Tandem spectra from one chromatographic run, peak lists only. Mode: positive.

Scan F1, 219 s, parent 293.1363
Major (25-100%) | 132.0657 160.0606 293.1358
Minor (0-25%) | 72.9886 88.0396

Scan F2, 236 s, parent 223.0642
Major (25-100%) | 223.0638
Minor (0-25%) | 77.8945 91.1265 116.9825 119.0859 165.1273 181.0857 209.0126

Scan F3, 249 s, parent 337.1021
Major (25-100%) | 337.1048
Minor (0-25%) | 52.9694 70.0499 80.9485 98.1174

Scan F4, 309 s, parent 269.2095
Major (25-100%) | 269.2089
Minor (0-25%) | 61.9826 95.0856 105.0691 181.0840

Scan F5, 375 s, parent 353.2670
Major (25-100%) | 353.2668
Minor (0-25%) | 74.0057 91.8879 103.8916 195.1764

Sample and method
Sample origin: Homo sapiens
Mass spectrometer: Q Exactive
Clinical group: osteoarthritis
Material: plasma
Data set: 05122022 Osteoarthritis plasma
MassIVE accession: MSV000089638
